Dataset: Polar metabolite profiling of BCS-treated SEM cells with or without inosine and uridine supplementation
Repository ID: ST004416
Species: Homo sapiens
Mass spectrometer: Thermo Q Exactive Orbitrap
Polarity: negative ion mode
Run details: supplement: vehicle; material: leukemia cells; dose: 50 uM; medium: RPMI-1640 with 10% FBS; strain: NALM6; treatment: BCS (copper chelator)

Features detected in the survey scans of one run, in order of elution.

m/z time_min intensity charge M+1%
178.016 13.01 4.9e4 - -
448.932 13.01 4.9e4 - -
127.000 13.01 4.7e4 - -
120.974 13.01 3.0e4 - -
77.970 13.03 2.7e4 - -
129.021 13.07 1.6e6 - -
367.052 13.07 4.9e5 1 18
146.019 13.07 7.6e4 - -
239.141 13.07 4.2e4 - -
118.024 13.07 3.1e4 - -
139.053 13.07 3.1e4 - -
126.987 13.07 3.1e4 - -
440.011 13.09 6.3e4 - -
520.062 13.09 5.2e4 - -
152.982 13.09 3.9e4 - -
116.009 13.09 3.9e4 - -
138.972 13.09 3.6e4 - -
132.032 13.11 4.3e4 - -
219.042 13.11 4.0e4 - -
319.031 13.13 4.5e5 - -
570.998 13.13 8.7e4 - -
343.031 13.13 6.4e4 - -
425.038 13.13 4.7e4 - -
537.978 13.13 3.8e4 - -
309.047 13.13 3.7e4 - -
383.968 13.13 3.4e4 - -
345.058 13.15 9.2e5 1 15
418.030 13.15 1.4e5 - -
172.063 13.15 5.9e4 - -
344.050 13.15 5.5e4 - -
405.068 13.15 5.0e4 - -
367.040 13.15 4.6e4 - -
461.993 13.15 4.3e4 - -
261.966 13.15 3.6e4 - -
375.057 13.15 3.2e4 - -
240.052 13.17 3.8e5 1 10
342.045 13.17 2.8e5 - -
216.052 13.17 1.4e5 - -
364.026 13.17 8.8e4 - -
394.938 13.17 7.2e4 - -
175.018 13.17 6.5e4 - -
436.082 13.17 5.3e4 - -
243.051 13.17 4.7e4 - -
537.054 13.17 4.6e4 - -
210.034 13.17 3.8e4 - -
595.993 13.17 3.6e4 - -
389.036 13.17 3.4e4 - -
136.966 13.17 2.7e4 - -
128.037 13.19 1.3e6 - -
373.041 13.19 2.4e5 1 18
257.031 13.19 2.0e5 1 12
151.982 13.19 1.0e5 - -
387.057 13.19 9.9e4 - -
239.020 13.19 5.3e4 - -
314.006 13.19 3.9e4 - -
351.057 13.19 3.7e4 - -
165.032 13.19 3.6e4 - -
169.027 13.19 3.5e4 - -
237.004 13.19 3.5e4 - -
277.020 13.19 3.5e4 - -
242.961 13.19 3.1e4 - -
168.083 13.19 2.8e4 - -
129.021 13.21 1.7e6 - -
419.047 13.21 4.1e5 1 18
331.031 13.21 3.8e5 - -
209.010 13.21 1.4e5 - -
179.000 13.21 6.6e4 - -
189.956 13.21 5.9e4 - -
424.036 13.21 4.9e4 - -
293.997 13.21 4.4e4 - -
371.975 13.21 4.3e4 - -
258.008 13.21 4.1e4 - -
502.013 13.21 3.9e4 - -
487.073 13.21 3.6e4 - -
151.041 13.21 3.1e4 - -
159.529 13.23 1.3e5 - -
389.985 13.23 5.3e4 - -
395.046 13.23 4.3e4 - -
196.063 13.23 4.1e4 - -
124.005 13.23 3.8e4 - -
159.068 13.23 3.2e4 - -
215.014 13.23 2.9e4 - -
231.948 13.25 1.3e6 1 8
435.078 13.25 2.3e5 - -
321.047 13.25 1.6e5 - -
331.844 13.25 9.1e4 - -
715.945 13.25 6.0e4 - -
437.057 13.25 3.0e4 - -
477.052 13.25 3.0e4 - -
80.965 13.27 7.1e5 - -
187.959 13.27 1.6e5 - -
312.008 13.27 1.2e5 - -
210.973 13.27 8.5e4 - -
431.047 13.27 7.4e4 - -
539.069 13.27 5.5e4 - -
635.093 13.27 3.6e4 - -
151.995 13.27 3.5e4 - -
341.073 13.27 3.3e4 - -
329.846 13.29 6.7e4 - -
533.078 13.29 5.3e4 - -
